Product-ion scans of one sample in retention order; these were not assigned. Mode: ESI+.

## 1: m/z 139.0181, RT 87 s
peak_list:
  56.965: 100
  79.022: 15
  97.991: 10
  113.964: 3
  107.000: 2
  116.005: 2

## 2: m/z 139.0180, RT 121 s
peak_list:
  56.965: 100
  79.022: 19
  97.991: 11
  116.005: 3
  113.964: 3
  107.000: 2
  84.960: 2

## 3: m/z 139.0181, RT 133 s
peak_list:
  56.965: 100
  79.022: 19
  97.991: 12
  113.964: 3
  116.006: 3
  107.000: 3
  84.960: 2

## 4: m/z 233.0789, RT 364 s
peak_list:
  233.079: 100
  191.971: 26
  133.966: 20
  145.967: 15
  150.951: 15
  151.977: 12
  160.953: 8
  115.956: 8
  163.977: 7
  161.962: 6
  107.951: 6
  125.961: 4
  102.948: 4
  132.958: 3
  231.278: 3
  90.948: 3
  162.072: 2
  164.996: 2
  203.077: 2
  62.936: 2

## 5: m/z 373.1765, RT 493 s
peak_list:
  300.087: 100
  282.076: 32
  328.118: 20

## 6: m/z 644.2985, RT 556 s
peak_list:
  268.097: 100
  300.123: 40
  286.108: 24

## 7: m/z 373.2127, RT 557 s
peak_list:
  74.097: 100
  268.097: 63
  286.108: 16
  300.124: 12

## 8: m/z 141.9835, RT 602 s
peak_list:
  118.967: 100
  86.004: 61
  98.014: 59
  76.999: 50
  87.002: 42
  101.003: 38
  89.008: 30
  77.996: 29
  100.957: 20
  56.965: 14
  95.009: 13
  59.931: 13
  96.007: 11
  109.020: 9
  110.018: 8
  107.018: 8
  79.022: 7
  112.012: 5
  141.983: 5
  100.014: 4
  96.978: 4
  81.017: 4
  95.085: 4

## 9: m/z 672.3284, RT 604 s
peak_list:
  268.097: 100
  314.139: 39
  286.108: 18

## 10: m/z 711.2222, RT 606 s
peak_list:
  398.092: 100
  416.102: 14
  316.086: 12
  370.060: 5
  298.076: 5
  328.085: 3
  334.097: 2

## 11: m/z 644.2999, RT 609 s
peak_list:
  268.097: 100
  314.139: 31
  286.108: 25

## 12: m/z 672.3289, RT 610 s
peak_list:
  268.097: 100
  314.139: 41
  286.108: 21

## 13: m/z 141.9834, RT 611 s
peak_list:
  118.968: 100
  86.004: 65
  76.999: 41
  98.014: 39
  87.002: 38
  101.003: 36
  100.957: 29
  89.008: 17
  59.931: 16
  96.007: 12
  77.997: 11
  95.009: 11
  56.965: 10
  109.019: 9
  141.984: 7
  107.019: 7
  67.993: 6
  110.018: 6
  111.895: 5
  79.022: 4
  115.882: 4
  75.087: 4

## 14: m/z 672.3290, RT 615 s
peak_list:
  268.097: 100
  314.139: 38
  286.108: 18

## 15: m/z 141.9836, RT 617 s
peak_list:
  118.967: 100
  86.004: 49
  76.999: 34
  98.014: 33
  87.002: 32
  100.957: 23
  101.003: 23
  89.009: 18
  141.983: 11
  77.997: 11
  59.931: 10
  56.965: 9
  109.020: 8
  96.007: 5
  95.009: 5
  114.092: 4
  110.018: 4
  79.022: 3

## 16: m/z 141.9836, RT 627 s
peak_list:
  118.968: 100
  86.004: 52
  98.014: 30
  100.957: 26
  87.002: 26
  76.999: 22
  101.003: 22
  89.008: 20
  77.997: 15
  59.931: 14
  141.984: 12
  107.018: 9
  56.965: 8
  95.009: 8
  109.020: 8
  96.007: 7
  79.022: 7
  67.993: 5
  100.014: 5
  114.091: 4
  125.890: 4

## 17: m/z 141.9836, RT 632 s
peak_list:
  118.968: 100
  86.004: 34
  100.957: 22
  98.014: 19
  101.003: 17
  76.999: 17
  87.002: 16
  59.931: 13
  141.984: 11
  77.997: 10
  89.008: 8
  95.009: 6
  96.007: 6
  109.020: 5
  56.965: 4
  107.019: 3
  110.018: 3
  95.925: 3
  101.013: 3
  67.941: 3
  68.081: 3
  60.045: 3

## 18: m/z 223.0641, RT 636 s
peak_list:
  223.064: 100
  140.962: 66
  112.967: 37
  199.996: 36
  176.981: 36
  158.972: 32
  209.012: 19
  96.972: 12
  181.987: 8
  107.085: 7

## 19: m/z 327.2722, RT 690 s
peak_list:
  95.016: 100
  77.006: 45
  327.272: 39
  118.032: 11
  309.261: 4
  69.070: 4
  90.977: 3
  83.086: 3
  111.117: 2
  81.070: 2
  97.101: 2
  95.086: 2

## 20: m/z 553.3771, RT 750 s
peak_list:
  313.181: 100
  263.198: 11
  218.949: 8
  410.121: 8
  339.288: 7
  250.752: 7
  98.130: 7
  241.187: 7
  160.068: 6
  50.959: 5

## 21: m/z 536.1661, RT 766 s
peak_list:
  299.062: 100
  149.045: 34
  281.051: 28
  167.056: 27
  73.047: 17
  91.057: 15
  344.976: 10
  415.037: 7
  239.096: 7
  359.029: 7
  221.084: 6
  223.064: 6
  225.043: 5
  283.031: 5

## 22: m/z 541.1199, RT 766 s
peak_list:
  200.952: 100
  64.978: 78
  541.121: 56
  336.930: 11
  302.059: 8
  158.964: 6
  90.977: 6
  314.915: 5
  156.121: 5
  414.120: 5

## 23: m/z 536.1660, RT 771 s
peak_list:
  299.062: 100
  149.045: 34
  167.056: 28
  281.051: 28
  73.047: 17
  91.058: 14
  344.977: 9
  415.037: 8
  239.095: 7
  359.029: 7
  221.085: 6
  225.043: 6
  223.064: 6
  283.031: 5

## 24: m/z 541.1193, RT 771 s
peak_list:
  200.953: 100
  64.978: 88
  541.122: 85
  336.928: 14
  302.061: 8
  90.976: 7
  151.043: 6
  180.221: 6
  99.069: 6
  233.218: 5
  171.827: 5
  51.062: 4

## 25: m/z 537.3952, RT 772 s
peak_list:
  300.063: 100
  299.062: 96
  537.395: 83
  149.045: 48
  167.056: 43
  282.052: 32
  281.052: 27
  73.047: 24
  91.057: 23
  301.061: 14
  344.976: 12
  416.040: 12
  150.045: 11
  168.056: 10
  345.977: 10
  221.085: 10
  239.095: 9
  360.030: 8
  359.029: 7
  223.064: 7
  225.043: 6
  240.097: 6
  284.031: 4
  222.086: 4
  224.065: 3
  226.043: 3
  346.976: 3
  348.340: 3
  151.042: 3
  361.026: 3
  342.020: 3
  433.239: 3
  74.047: 2
  271.054: 2
  94.120: 2

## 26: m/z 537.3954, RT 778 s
peak_list:
  537.395: 100
  299.062: 15
  300.063: 14
  167.056: 7
  149.045: 5
  282.054: 5
  301.060: 4
  239.094: 4
  281.051: 4
  223.086: 4
  91.058: 4
  168.058: 3
  282.297: 3
  313.041: 3
  392.829: 3
  84.114: 3
  69.893: 3
  134.938: 3

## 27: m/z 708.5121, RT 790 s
peak_list:
  495.266: 100
  439.204: 67
  383.141: 38
  551.329: 36
  57.070: 29
  607.391: 26
  663.452: 17
  327.080: 15
  64.978: 3
  200.953: 3
  251.048: 3
  421.938: 2
  610.079: 2

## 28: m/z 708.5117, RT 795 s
peak_list:
  495.266: 100
  439.204: 70
  383.141: 44
  551.329: 42
  607.392: 36
  57.070: 35
  663.456: 17
  327.079: 16
  307.109: 3
  147.117: 3

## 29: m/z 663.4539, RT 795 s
peak_list:
  495.266: 100
  439.204: 71
  383.141: 63
  551.328: 37
  57.070: 36
  327.078: 33
  607.393: 17
  285.869: 4
  147.116: 4
  299.031: 3
  313.993: 3
  51.922: 2

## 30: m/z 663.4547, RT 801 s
peak_list:
  495.267: 100
  439.204: 66
  383.141: 59
  327.077: 43
  551.331: 42
  57.070: 33
  607.391: 15
  147.117: 6
  518.903: 5
  581.258: 5
  643.370: 5
  581.554: 5
  323.844: 5
  543.187: 5
  79.869: 4

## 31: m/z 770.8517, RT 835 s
peak_list:
  226.952: 100
  158.964: 53
  90.977: 51
  362.927: 11
  294.940: 5
  417.799: 2
  295.120: 2
  152.864: 2

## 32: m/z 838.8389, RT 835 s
peak_list:
  226.952: 100
  158.964: 48
  90.977: 38
  362.926: 12
  430.916: 6
  294.940: 3
  390.726: 2
  608.536: 2

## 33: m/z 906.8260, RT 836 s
peak_list:
  226.952: 100
  158.964: 49
  90.977: 38
  362.928: 11
  430.913: 7
  462.388: 3
  294.938: 3
  636.874: 2
  660.237: 2
  105.968: 2

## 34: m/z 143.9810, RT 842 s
peak_list:
  79.018: 100
  70.013: 63
  120.965: 33
  88.023: 23
  91.028: 17
  56.965: 12
  102.954: 9
  80.016: 8
  61.008: 7
  82.023: 7
  71.011: 5
  61.928: 4
  143.981: 3
  100.033: 3
  102.034: 3
  89.021: 2

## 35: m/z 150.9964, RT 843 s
peak_list:
  87.004: 100
  113.964: 69
  77.999: 36
  98.014: 36
  112.967: 26
  110.020: 18
  89.008: 17
  128.019: 15
  131.974: 15
  78.014: 8
  100.024: 6
  141.983: 6
  110.009: 5
  68.943: 4
  118.968: 4
  96.009: 4
  99.014: 3
  68.994: 3
  82.014: 3
  62.990: 2
  105.003: 2

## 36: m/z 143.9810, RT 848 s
peak_list:
  79.018: 100
  70.013: 74
  88.023: 15
  91.028: 15
  56.965: 15
  61.008: 11
  82.023: 8
  80.016: 7
  71.011: 5
  120.965: 4
  102.034: 3
  100.033: 2

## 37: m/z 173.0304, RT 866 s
peak_list:
  150.014: 100
  122.019: 56
  132.004: 51
  131.930: 10
  149.941: 10
  99.003: 9
  113.964: 6
  173.030: 6
  104.009: 5
  90.903: 4
  130.967: 2
  145.036: 2
  80.993: 2

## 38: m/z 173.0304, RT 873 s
peak_list:
  150.014: 100
  122.019: 57
  132.004: 52
  99.003: 8
  113.964: 8
  149.941: 7
  131.930: 7
  104.009: 5
  173.030: 4
  90.903: 4
  149.980: 3
  131.966: 3
  130.967: 2

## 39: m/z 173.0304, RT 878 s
peak_list:
  150.014: 100
  122.019: 54
  132.004: 48
  113.964: 8
  99.003: 8
  131.930: 6
  149.941: 5
  104.009: 4
  173.030: 4
  149.981: 3
  90.903: 3
  130.966: 3
  148.978: 2
  131.967: 2

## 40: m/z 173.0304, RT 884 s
peak_list:
  150.014: 100
  122.019: 55
  132.004: 54
  113.964: 10
  99.003: 9
  149.941: 8
  131.930: 7
  104.009: 6
  149.980: 4
  90.903: 3
  130.967: 3
  131.966: 3
  148.978: 3
  173.030: 3
  80.993: 3

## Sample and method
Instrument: Q Exactive
Preparation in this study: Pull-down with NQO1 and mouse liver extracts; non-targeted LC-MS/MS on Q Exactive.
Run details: run type: pooled QC
Study: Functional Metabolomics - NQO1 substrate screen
